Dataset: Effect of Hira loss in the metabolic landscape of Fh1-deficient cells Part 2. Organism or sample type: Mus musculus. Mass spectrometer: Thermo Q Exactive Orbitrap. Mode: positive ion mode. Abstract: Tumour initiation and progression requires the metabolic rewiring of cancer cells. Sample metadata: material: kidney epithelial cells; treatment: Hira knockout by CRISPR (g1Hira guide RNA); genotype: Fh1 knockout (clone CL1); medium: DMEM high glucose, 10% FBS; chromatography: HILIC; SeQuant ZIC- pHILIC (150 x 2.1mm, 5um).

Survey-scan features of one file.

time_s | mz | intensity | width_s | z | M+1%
13 | 88.076 | 4.9e5 | 10 | - | -
14 | 98.984 | 5.1e5 | 5 | - | -
17 | 79.021 | 8.6e5 | 8 | - | -
17 | 88.076 | 5.4e5 | 10 | - | -
18 | 212.127 | 1.3e5 | 10 | - | -
23 | 98.984 | 5.6e5 | 11 | - | -
27 | 88.076 | 5.1e5 | 10 | - | -
28 | 79.021 | 9.2e5 | 6 | - | -
31 | 98.984 | 5.3e5 | 6 | - | -
32 | 114.066 | 5.4e5 | 13 | - | -
37 | 79.021 | 1.0e6 | 12 | - | -
39 | 88.076 | 5.5e5 | 8 | - | -
42 | 102.128 | 9.6e5 | 9 | - | -
44 | 98.984 | 5.7e5 | 14 | - | -
44 | 144.982 | 4.8e5 | 68 | - | -
44 | 461.139 | 1.6e5 | 60 | - | -
53 | 79.021 | 1.0e6 | 14 | - | -
53 | 88.076 | 5.0e5 | 11 | - | -
57 | 146.980 | 2.0e5 | 66 | - | -
59 | 656.252 | 2.1e5 | 59 | - | -
59 | 427.154 | 1.5e5 | 63 | - | -
60 | 79.021 | 9.0e5 | 8 | - | -
63 | 88.076 | 5.5e5 | 10 | - | -
67 | 212.081 | 1.4e5 | 50 | - | -
71 | 492.323 | 1.1e6 | 11 | - | -
71 | 812.544 | 6.4e5 | 6 | - | -
71 | 838.558 | 5.6e5 | 6 | 1 | 57
71 | 884.543 | 4.6e5 | 5 | 1 | 68
71 | 876.555 | 4.4e5 | 7 | - | -
71 | 836.545 | 4.1e5 | 7 | - | -
71 | 814.558 | 3.8e5 | 11 | - | -
71 | 852.555 | 3.4e5 | 6 | - | -
71 | 673.455 | 3.4e5 | 6 | - | -
71 | 767.023 | 3.3e5 | 9 | - | -
71 | 339.289 | 2.6e5 | 7 | - | -
72 | 81.394 | 1.4e6 | 4 | - | -
72 | 675.439 | 1.2e6 | 11 | 2 | 99
72 | 762.529 | 9.3e5 | 6 | 1 | 42
72 | 788.542 | 8.5e5 | 12 | 1 | 47
72 | 760.510 | 7.3e5 | 11 | 1 | 51
72 | 878.576 | 5.4e5 | 6 | - | -
72 | 777.506 | 5.2e5 | 5 | 2 | 92
72 | 663.454 | 3.9e5 | 8 | - | -
72 | 776.553 | 3.7e5 | 11 | - | -
72 | 628.195 | 3.5e5 | 5 | - | -
72 | 789.038 | 3.5e5 | 9 | 2 | 115
72 | 792.553 | 3.4e5 | 12 | - | -
72 | 611.184 | 3.0e5 | 9 | - | -
72 | 811.050 | 2.9e5 | 8 | - | -
73 | 719.466 | 1.3e6 | 8 | 2 | 70
73 | 763.491 | 9.5e5 | 11 | 2 | 72
73 | 536.165 | 8.2e5 | 14 | - | -
73 | 680.480 | 7.8e5 | 11 | 1 | 39
73 | 741.561 | 7.2e5 | 14 | - | -
73 | 609.401 | 7.0e5 | 7 | - | -
73 | 858.600 | 6.4e5 | 11 | - | -
73 | 786.522 | 6.2e5 | 13 | - | -
73 | 738.506 | 6.1e5 | 16 | 1 | 65
73 | 706.452 | 5.6e5 | 10 | - | -
73 | 667.443 | 4.6e5 | 10 | - | -
73 | 672.446 | 4.4e5 | 13 | - | -
73 | 822.597 | 3.9e5 | 14 | - | -
73 | 78.279 | 3.8e5 | 10 | - | -
73 | 464.374 | 3.7e5 | 14 | - | -
73 | 755.495 | 3.7e5 | 10 | 2 | 111
73 | 847.081 | 3.6e5 | 6 | - | -
73 | 711.971 | 3.5e5 | 9 | - | -
73 | 688.443 | 1.6e5 | 6 | - | -
74 | 697.453 | 1.3e6 | 9 | 2 | 86
74 | 742.537 | 1.2e6 | 12 | 1 | 48
74 | 838.629 | 1.2e6 | 15 | 1 | 42
74 | 494.347 | 1.2e6 | 11 | 1 | 35
74 | 741.479 | 1.1e6 | 14 | 2 | 115
74 | 807.518 | 9.4e5 | 6 | 2 | 64
74 | 113.132 | 9.3e5 | 15 | - | -
74 | 587.388 | 7.4e5 | 5 | - | -
74 | 690.458 | 7.2e5 | 14 | - | -
74 | 860.616 | 7.0e5 | 11 | - | -
74 | 830.571 | 6.8e5 | 16 | 1 | 59
74 | 854.572 | 6.5e5 | 10 | - | -
74 | 778.574 | 6.4e5 | 11 | 1 | 48
74 | 678.475 | 6.3e5 | 16 | - | -
74 | 554.176 | 6.3e5 | 6 | - | -
74 | 690.506 | 6.3e5 | 14 | 1 | 48
74 | 71.086 | 6.2e5 | 19 | - | -
74 | 820.582 | 5.6e5 | 14 | 1 | 37
74 | 537.166 | 5.3e5 | 9 | - | -
74 | 81.504 | 4.9e5 | 14 | - | -
74 | 726.505 | 4.8e5 | 15 | - | -
74 | 84.061 | 4.7e5 | 11 | - | -
74 | 422.326 | 4.7e5 | 16 | - | -
74 | 880.587 | 4.4e5 | 9 | - | -
74 | 705.451 | 4.2e5 | 6 | - | -
74 | 478.353 | 4.1e5 | 11 | - | -
74 | 829.530 | 3.6e5 | 8 | 2 | 131
74 | 693.561 | 3.6e5 | 10 | - | -
74 | 526.432 | 3.5e5 | 12 | - | -
74 | 503.320 | 3.5e5 | 6 | - | -
74 | 84.619 | 3.3e5 | 14 | - | -
74 | 760.962 | 3.1e5 | 10 | - | -
74 | 702.214 | 3.0e5 | 6 | - | -
74 | 757.590 | 3.0e5 | 11 | - | -
74 | 774.632 | 2.9e5 | 6 | - | -
74 | 89.841 | 1.8e5 | 10 | - | -
74 | 776.231 | 1.6e5 | 6 | - | -
75 | 752.557 | 1.4e6 | 14 | 1 | 50
75 | 740.522 | 1.4e6 | 14 | 1 | 44
75 | 84.509 | 1.4e6 | 12 | - | -
75 | 81.170 | 1.3e6 | 14 | - | -
75 | 84.396 | 1.3e6 | 12 | - | -
75 | 184.073 | 1.2e6 | 14 | - | -
75 | 81.393 | 1.2e6 | 11 | - | -
75 | 722.509 | 1.2e6 | 12 | 1 | 51
75 | 653.426 | 1.1e6 | 10 | 2 | 68
75 | 87.400 | 1.1e6 | 12 | - | -
75 | 785.508 | 1.1e6 | 9 | 2 | 71
75 | 631.414 | 1.0e6 | 11 | 2 | 57
75 | 694.923 | 1.0e6 | 15 | - | -
75 | 816.589 | 9.9e5 | 11 | - | -
75 | 817.592 | 8.8e5 | 9 | - | -
75 | 81.506 | 8.8e5 | 14 | - | -
75 | 84.395 | 7.5e5 | 12 | - | -
75 | 738.446 | 7.4e5 | 16 | 2 | 77
75 | 81.169 | 7.1e5 | 14 | - | -
75 | 610.184 | 7.1e5 | 9 | - | -
75 | 774.541 | 6.8e5 | 10 | - | -
75 | 87.398 | 6.1e5 | 14 | - | -
75 | 87.176 | 5.8e5 | 12 | - | -
75 | 856.584 | 5.3e5 | 13 | - | -
75 | 71.085 | 5.2e5 | 12 | - | -
75 | 71.084 | 5.2e5 | 7 | - | -
75 | 542.337 | 4.8e5 | 6 | - | -
75 | 125.000 | 4.2e5 | 14 | - | -
75 | 661.424 | 4.2e5 | 6 | - | -
75 | 565.373 | 4.2e5 | 7 | - | -
75 | 689.455 | 4.1e5 | 7 | 2 | 90
75 | 86.952 | 3.8e5 | 9 | - | -
75 | 97.820 | 3.8e5 | 9 | - | -
75 | 107.049 | 3.6e5 | 6 | - | -
75 | 391.496 | 3.0e5 | 5 | - | -
75 | 825.618 | 3.0e5 | 5 | - | -
75 | 87.174 | 2.3e5 | 11 | - | -
75 | 793.556 | 2.3e5 | 11 | - | -
75 | 183.138 | 1.9e5 | 7 | - | -
75 | 87.287 | 1.8e5 | 7 | - | -
75 | 189.641 | 1.7e5 | 9 | - | -
77 | 740.558 | 1.4e6 | 15 | - | -
77 | 167.034 | 1.2e6 | 15 | - | -
77 | 714.543 | 1.0e6 | 14 | 1 | 37
77 | 634.452 | 1.0e6 | 12 | - | -
77 | 800.616 | 9.4e5 | 15 | 1 | 51
77 | 121.028 | 9.2e5 | 15 | - | -
77 | 752.520 | 8.4e5 | 12 | - | -
77 | 754.573 | 8.1e5 | 11 | 1 | 42
77 | 261.148 | 7.4e5 | 16 | - | -
77 | 84.620 | 6.3e5 | 12 | - | -
77 | 862.629 | 6.0e5 | 11 | 1 | 32
77 | 419.373 | 5.8e5 | 16 | - | -
77 | 733.485 | 5.6e5 | 9 | 2 | 96
77 | 688.526 | 5.4e5 | 15 | - | -
77 | 664.458 | 5.3e5 | 9 | - | -
77 | 84.507 | 5.2e5 | 14 | - | -
77 | 81.282 | 5.0e5 | 14 | - | -
77 | 87.511 | 4.9e5 | 15 | - | -
77 | 576.410 | 4.8e5 | 11 | - | -
77 | 78.280 | 4.5e5 | 8 | - | -
77 | 738.541 | 4.4e5 | 11 | - | -
77 | 731.575 | 3.9e5 | 8 | - | -
77 | 840.608 | 3.0e5 | 9 | - | -
77 | 81.280 | 2.9e5 | 12 | - | -
77 | 84.059 | 2.8e5 | 10 | - | -
77 | 89.618 | 2.3e5 | 9 | - | -
78 | 590.426 | 1.3e6 | 12 | 1 | 32
78 | 773.624 | 1.0e6 | 16 | - | -
78 | 676.492 | 9.9e5 | 12 | 1 | 65
78 | 716.435 | 9.2e5 | 14 | 2 | 104
78 | 502.316 | 8.3e5 | 16 | - | -
78 | 692.557 | 8.1e5 | 15 | - | -
78 | 726.541 | 8.0e5 | 19 | 1 | 44
78 | 425.363 | 6.6e5 | 20 | - | -
78 | 650.438 | 6.1e5 | 12 | - | -
78 | 756.586 | 5.9e5 | 14 | - | -
78 | 842.625 | 5.7e5 | 11 | - | -
78 | 692.522 | 5.7e5 | 15 | - | -
78 | 693.526 | 4.8e5 | 6 | - | -
78 | 444.332 | 4.5e5 | 9 | - | -
78 | 714.506 | 3.9e5 | 13 | - | -
78 | 824.614 | 3.5e5 | 12 | - | -
78 | 446.178 | 3.4e5 | 5 | - | -
78 | 570.458 | 3.2e5 | 7 | - | -
78 | 87.509 | 2.8e5 | 13 | - | -
78 | 413.266 | 2.0e5 | 11 | - | -
78 | 86.951 | 1.9e5 | 10 | - | -
79 | 694.421 | 1.4e6 | 12 | - | -
79 | 436.400 | 1.3e6 | 15 | 1 | 36
79 | 330.246 | 1.2e6 | 15 | - | -
79 | 503.377 | 7.5e5 | 12 | - | -
79 | 482.405 | 6.1e5 | 11 | - | -
79 | 394.352 | 6.0e5 | 16 | - | -
79 | 760.462 | 4.5e5 | 10 | - | -
